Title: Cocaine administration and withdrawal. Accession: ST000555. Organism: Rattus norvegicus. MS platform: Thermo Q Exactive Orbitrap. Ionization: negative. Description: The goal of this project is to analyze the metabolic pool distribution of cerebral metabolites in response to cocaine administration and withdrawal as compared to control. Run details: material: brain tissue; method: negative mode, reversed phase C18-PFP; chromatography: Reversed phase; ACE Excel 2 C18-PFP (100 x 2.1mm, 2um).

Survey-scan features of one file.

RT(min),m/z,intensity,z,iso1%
5.07,221.1,1.9e6,1,14
5.07,277.1,5.6e5,1,17
5.07,197.1,1.4e5,1,14
5.07,255.2,1.3e5,1,14
5.07,327.3,6.5e4,1,32
5.09,249.2,2.2e5,1,21
5.11,315.3,4.2e4,-,-
5.12,659.3,1.5e5,1,32
5.12,241.2,1.5e5,1,13
5.12,681.3,5.6e4,1,33
5.13,317.2,2.4e5,1,20
5.14,635.3,8.7e5,1,24
5.14,271.3,3.5e5,1,17
5.14,657.3,2.3e5,1,29
5.14,295.3,2.2e5,1,16
5.14,448.4,4.5e4,1,25
5.14,834.0,4.2e4,-,-
5.15,267.2,4.6e4,-,-
5.16,223.2,2.1e6,1,14
5.16,391.4,1.3e5,1,26
5.16,968.0,6.2e4,-,-
5.16,247.2,1.1e7,1,16
5.16,494.8,2.4e5,-,-
5.16,211.2,2.3e5,1,12
5.17,199.2,9.9e5,1,14
5.17,363.2,7.6e5,1,25
5.17,398.3,1.0e5,-,-
5.18,661.3,7.1e5,1,27
5.18,683.3,1.9e5,1,28
5.18,330.3,1.0e5,-,-
5.18,833.6,4.7e4,-,-
5.18,339.4,1.3e5,-,-
5.19,445.2,7.3e4,1,37
5.20,397.1,1.1e5,-,-
5.21,340.4,5.0e4,-,-
5.21,91.0,4.4e4,-,-
5.21,903.9,4.3e4,-,-
5.22,265.1,1.4e5,1,17
5.22,357.0,1.0e5,1,18
5.22,286.3,7.8e4,1,23
5.22,261.2,6.0e4,-,-
5.22,225.2,4.8e6,1,16
5.22,297.2,4.7e5,1,20
5.22,581.0,9.0e4,1,35
5.23,475.1,8.0e4,1,31
5.23,951.6,4.8e4,-,-
5.23,663.3,4.2e4,1,31
5.24,249.2,1.3e7,1,17
5.24,498.9,3.4e5,1,31
5.24,397.9,3.2e5,-,-
5.24,604.9,2.5e5,-,-
5.24,605.9,1.7e5,-,-
5.24,604.3,1.3e5,-,-
5.24,568.7,1.1e5,-,-
5.24,462.8,8.6e4,-,-
5.24,273.2,7.9e4,-,-
5.24,237.2,6.3e4,-,-
5.24,438.9,5.1e4,-,-
5.24,711.1,4.2e4,1,43
5.24,213.2,1.1e7,1,13
5.24,281.3,3.7e6,1,22
5.24,354.9,1.1e6,1,24
5.24,299.2,8.3e5,1,16
5.24,569.1,1.4e5,-,-
5.24,353.7,1.1e5,-,-
5.24,570.1,8.9e4,-,-
5.24,397.0,6.5e4,-,-
5.24,426.2,5.1e4,-,-
5.24,591.3,4.9e4,1,22
5.24,867.6,4.8e4,-,-
5.25,398.8,1.3e6,1,16
5.25,354.2,2.0e5,-,-
5.25,233.2,6.7e4,1,14
5.26,385.0,6.3e4,-,-
5.27,275.2,2.7e6,1,14
5.27,819.6,5.8e4,-,-
5.27,419.2,4.3e4,1,35
5.27,868.0,6.3e4,-,-
5.27,373.0,5.7e4,-,-
5.28,251.2,3.6e6,1,17
5.28,311.2,6.0e5,1,20
5.28,263.3,5.1e4,-,-
5.28,542.3,4.9e4,1,24
5.28,395.0,4.0e4,-,-
5.28,239.3,8.0e5,1,16
5.28,606.9,6.4e4,1,32
5.28,291.3,4.5e4,1,24
5.29,617.3,5.7e5,1,41
5.29,518.3,5.5e4,1,35
5.29,951.0,5.2e4,1,36
5.30,254.4,2.1e6,-,-
5.30,593.4,7.8e5,1,26
5.30,687.6,8.2e4,-,-
5.30,582.9,6.1e4,-,-
5.31,227.2,8.6e6,1,16
5.31,578.4,2.0e5,-,-
5.31,601.9,8.9e4,-,-
5.31,656.9,7.1e4,-,-
5.31,867.4,6.1e4,-,-
5.31,301.2,2.4e7,1,20
5.31,569.3,4.7e5,1,31
5.31,554.3,2.7e5,-,-
5.31,579.7,2.1e5,-,-
5.31,633.1,1.0e5,-,-
5.31,384.8,9.4e4,-,-
5.31,660.3,7.8e4,-,-
5.31,577.4,5.9e4,-,-
5.31,323.1,5.0e4,-,-
5.32,277.2,1.7e7,1,19
5.32,554.9,2.3e5,1,56
5.32,794.4,4.0e4,-,-
5.33,325.2,5.4e5,1,29
5.33,265.3,2.6e5,-,-
5.33,529.5,8.3e4,-,-
5.34,253.2,7.1e7,1,17
5.34,506.9,9.9e6,1,23
5.34,506.1,2.3e6,-,-
5.34,609.2,1.1e5,-,-
5.34,873.7,9.7e4,-,-
5.34,546.5,6.3e4,-,-
5.34,586.3,5.7e4,-,-
5.34,293.3,4.6e4,-,-
5.34,446.4,4.5e4,-,-
5.34,842.2,4.1e4,1,77
5.34,682.7,4.1e4,-,-
5.34,365.5,2.0e5,1,30
5.34,351.0,8.0e4,-,-
5.34,612.4,6.5e4,-,-
5.34,585.4,4.1e4,-,-
5.35,241.2,4.0e6,1,17
5.35,619.3,1.1e6,1,37
5.35,495.0,4.9e5,1,37
5.35,854.1,1.5e5,1,53
5.35,520.2,1.5e5,-,-
5.35,299.1,9.1e4,-,-
5.35,346.4,7.8e4,-,-
5.35,660.7,5.3e4,1,54
5.36,595.3,2.2e6,1,30
5.36,836.0,8.4e4,-,-
5.36,556.6,5.4e4,-,-
5.36,868.2,9.5e4,-,-
5.36,315.3,4.6e4,-,-
5.36,831.0,4.0e4,-,-
5.37,327.2,2.7e6,-,-
5.37,519.8,8.1e4,-,-
5.37,521.0,7.8e4,-,-
5.37,303.2,2.2e7,1,22
5.37,582.8,2.1e6,1,34
5.37,481.3,8.5e5,1,32
5.37,606.7,6.1e5,-,-
5.37,607.2,4.8e5,-,-
5.37,608.0,4.1e5,-,-
5.37,631.0,2.2e5,1,40
5.37,557.1,2.2e5,-,-
5.37,630.4,9.2e4,-,-
5.37,759.6,8.9e4,1,41
5.37,635.0,6.6e4,-,-
5.37,377.0,6.5e4,1,34
5.37,670.5,5.9e4,-,-
5.37,348.6,5.1e4,-,-
5.37,871.1,4.8e4,1,50
5.38,279.3,5.5e7,1,19
5.38,558.8,4.9e6,1,31
5.38,339.3,2.6e5,1,17
5.38,760.4,7.9e4,-,-
5.38,561.8,7.0e4,-,-
5.38,927.3,4.5e4,-,-
5.38,980.3,4.0e4,-,-
5.39,638.3,1.5e5,1,40
5.39,547.2,1.1e5,-,-
5.39,363.0,4.1e4,1,33
5.39,611.3,4.0e4,-,-
5.40,291.3,1.0e5,1,25
5.40,818.3,5.0e4,-,-
5.40,610.4,4.5e4,-,-
5.40,267.3,4.8e6,1,19
5.40,381.4,6.3e4,-,-
5.40,609.9,6.2e4,-,-
5.40,662.3,5.2e4,-,-
5.41,329.3,1.2e7,1,26
5.41,834.0,4.3e5,-,-
5.41,658.7,2.6e5,1,49
5.41,351.3,2.3e5,-,-
5.41,221.2,1.2e5,1,17
5.41,660.9,1.0e5,-,-
5.41,831.1,5.3e4,1,76
5.41,873.6,4.9e4,1,79
5.41,821.2,3.4e5,1,32
5.41,286.5,1.5e5,1,14
5.41,535.0,6.1e4,-,-
5.41,836.3,4.1e4,-,-
5.42,522.3,5.7e5,1,33
5.42,584.5,8.3e4,-,-
5.43,305.3,6.3e6,1,24
5.43,509.4,6.2e5,-,-
5.43,559.9,3.9e5,-,-
5.43,597.4,1.4e5,-,-
5.43,352.3,9.0e4,1,38
5.43,367.5,7.1e4,-,-
5.43,507.6,5.0e4,-,-
5.43,804.5,4.5e4,-,-
5.43,255.2,8.3e7,1,16
5.43,510.9,1.4e7,1,24
5.43,509.9,1.3e6,-,-
5.43,560.5,4.9e5,1,56
5.43,873.9,8.5e4,1,45
5.43,508.5,6.2e4,-,-
5.43,587.1,6.0e4,-,-
5.43,716.5,4.5e4,-,-
5.44,817.3,1.2e5,-,-
5.44,533.4,4.9e4,-,-
5.45,473.4,1.8e6,1,36
5.45,536.9,7.0e5,-,-
5.45,293.2,1.5e5,-,-
5.45,534.6,1.3e5,1,40
5.45,878.4,1.0e5,-,-
5.45,267.3,2.6e5,-,-
5.45,904.5,7.5e4,-,-
5.45,869.2,5.9e4,-,-
5.45,884.1,5.4e4,1,39
5.45,889.2,4.0e4,-,-
5.46,562.0,3.5e6,-,-
5.46,585.6,2.6e5,1,33
5.46,498.4,2.1e5,1,15
5.46,379.1,1.1e5,1,22
5.46,728.2,1.0e5,-,-
5.46,365.0,1.0e5,-,-
5.46,327.9,8.6e4,-,-
5.46,716.4,8.2e4,-,-
5.46,773.8,8.0e4,-,-
5.46,627.4,7.7e4,1,34
5.46,662.7,7.0e4,-,-
5.46,481.4,5.4e4,-,-
5.46,681.0,4.3e4,-,-
5.46,366.3,4.1e4,-,-
5.47,281.2,9.2e7,1,21
5.47,562.9,1.9e7,1,23
5.47,326.8,2.0e5,-,-
5.47,717.6,6.3e4,-,-
5.47,359.4,5.5e4,-,-
5.47,548.5,4.1e4,-,-
5.47,612.8,1.8e5,1,41
5.47,640.4,1.6e5,-,-
5.47,626.8,5.3e4,-,-
5.47,335.2,4.2e4,-,-
5.48,551.0,2.8e5,-,-
5.48,874.4,7.5e4,-,-
5.49,269.3,4.8e6,1,18
5.49,331.3,2.9e6,1,20
5.49,279.3,7.5e4,-,-
5.49,883.6,5.5e4,-,-
5.49,327.3,4.9e4,-,-
5.49,248.2,2.4e5,1,20
5.49,302.5,7.8e4,-,-
5.49,831.5,7.1e4,-,-
5.51,205.2,8.6e5,1,14
5.51,450.3,1.7e5,1,26
5.51,319.4,6.2e4,1,27
5.51,307.3,9.5e5,1,23
5.51,271.3,6.5e4,-,-
5.52,476.4,5.6e4,-,-
5.53,870.2,1.2e5,-,-
5.53,508.5,6.8e4,-,-
5.53,818.3,5.0e4,-,-
5.53,645.6,1.9e5,1,36
5.53,357.3,1.0e5,1,29
5.55,295.3,6.2e5,1,19
5.55,832.8,1.1e5,-,-
5.55,834.1,1.0e6,-,-
5.55,500.3,1.6e5,1,38
5.55,837.1,4.2e4,-,-
5.56,821.2,6.2e5,1,28
5.56,871.2,5.9e4,-,-
5.56,394.4,4.0e4,-,-
5.57,346.3,1.0e5,-,-
5.57,476.3,3.5e5,1,25
5.57,364.2,7.8e4,1,22
5.57,416.3,4.3e4,-,-
5.58,318.5,2.2e7,1,20
5.58,317.6,6.7e6,-,-
5.58,637.5,1.3e6,1,23
5.58,316.6,7.0e5,-,-
5.58,635.5,1.3e5,-,-
5.58,873.6,5.9e4,-,-
5.58,431.0,4.9e4,-,-
5.58,883.5,4.9e4,-,-
5.59,616.2,6.3e4,-,-
5.59,804.4,5.5e4,-,-
5.59,602.2,2.6e5,1,33
5.59,353.4,2.5e5,1,28
5.59,601.3,9.3e4,-,-
5.59,603.2,7.9e4,-,-
5.59,794.4,6.2e4,-,-
5.59,600.8,5.0e4,-,-
5.60,566.9,2.4e6,1,28
5.60,329.0,1.2e5,-,-
5.60,636.7,9.4e4,-,-
5.60,905.7,4.1e4,-,-
5.60,564.6,3.9e4,-,-
5.61,283.3,2.9e7,1,21
5.61,615.1,6.8e4,-,-
5.61,761.5,4.2e4,1,43
5.61,367.0,4.2e4,-,-
5.61,869.2,5.1e4,-,-
5.62,819.6,3.3e5,-,-
5.62,884.0,8.7e4,1,47
5.63,820.2,1.4e6,-,-
5.63,835.1,4.3e5,-,-
5.63,673.5,6.4e4,-,-
5.64,309.3,8.0e5,1,25
5.65,363.2,7.4e4,-,-
5.65,275.3,4.4e4,1,29
5.65,796.4,4.0e4,-,-
5.65,478.3,1.1e5,1,32
5.67,345.3,3.2e5,-,-
5.67,452.3,5.0e4,1,30
5.67,568.0,4.9e4,-,-
5.68,836.1,1.3e5,-,-
5.68,617.6,3.9e4,-,-
5.68,795.6,5.1e4,-,-
5.68,410.8,4.0e4,1,20
5.71,538.6,4.0e4,-,-
5.72,297.4,1.5e5,1,19
5.72,299.3,4.9e4,1,26
5.73,478.3,6.0e5,1,27
5.73,617.9,5.2e4,-,-
5.73,630.7,4.7e4,-,-
5.73,604.2,4.0e4,1,46
5.74,869.5,4.3e4,-,-
5.74,517.5,4.2e4,1,40
5.76,580.1,8.8e4,1,48
5.76,594.0,6.9e4,1,46
5.76,459.4,4.8e4,1,41
5.77,389.2,3.6e5,1,26
5.77,301.3,1.5e5,1,20
5.77,580.0,6.6e4,-,-
5.77,627.4,5.5e4,1,50
5.77,315.2,5.2e4,1,26
5.77,407.0,4.8e4,1,20
5.77,282.4,3.9e4,-,-
5.78,643.5,5.1e4,1,62
5.79,656.8,4.2e4,-,-
5.82,277.3,3.9e5,1,20
5.82,365.2,1.3e5,1,23
5.82,259.3,1.0e5,1,20
5.82,351.0,1.0e5,1,19
5.82,394.8,8.2e4,1,22
5.82,759.6,6.1e4,-,-
5.83,445.4,2.2e5,1,35
5.83,903.8,1.4e5,-,-
5.85,634.9,5.0e4,1,50
5.85,904.8,8.3e4,-,-
5.85,356.9,5.4e4,-,-
5.86,283.3,2.9e5,-,-
5.86,559.6,5.9e4,1,58
5.86,311.3,8.8e5,1,21
5.86,400.9,5.7e4,1,36
5.88,874.6,4.4e4,1,64
5.89,253.3,3.1e5,1,19
5.89,327.0,7.8e4,1,17
5.89,760.6,4.0e4,-,-
5.91,903.1,5.1e4,-,-
5.93,415.2,5.4e4,1,30
5.94,480.3,4.7e5,1,31
5.94,903.4,7.9e4,-,-
5.94,367.4,3.9e5,1,26
5.94,659.5,3.9e5,-,-
5.94,742.6,4.7e4,-,-
5.95,661.6,5.9e4,-,-
5.96,303.3,3.8e5,1,19
5.96,391.2,3.5e5,1,26
5.96,285.2,2.9e5,1,27
5.96,377.0,1.1e5,1,24
5.96,420.7,7.0e4,1,27
5.96,317.3,5.3e4,1,25
5.96,395.5,4.9e4,-,-
5.97,965.3,2.0e5,1,45
5.97,409.1,4.5e4,-,-
5.97,976.1,4.4e4,-,-
5.98,403.4,5.6e4,-,-
5.98,660.6,1.6e5,-,-
5.98,384.9,5.4e4,1,23
5.98,428.8,4.7e4,-,-
5.99,311.3,1.5e5,1,22
5.99,596.0,1.1e5,1,27
6.00,582.1,1.0e5,1,36
6.00,979.0,6.7e4,1,65
6.01,279.3,6.5e5,1,19
6.01,396.8,1.5e5,1,22
6.01,352.8,2.3e5,1,18
6.02,819.6,1.0e5,-,-
6.02,830.3,4.2e4,-,-
6.04,782.0,5.3e4,-,-
6.04,807.5,4.5e4,1,52
6.06,417.3,9.3e4,1,33
6.06,833.3,6.9e4,-,-
6.09,714.5,4.5e4,-,-
6.09,717.6,9.8e4,1,47
6.09,533.5,7.6e4,1,36
6.11,793.4,4.1e4,-,-
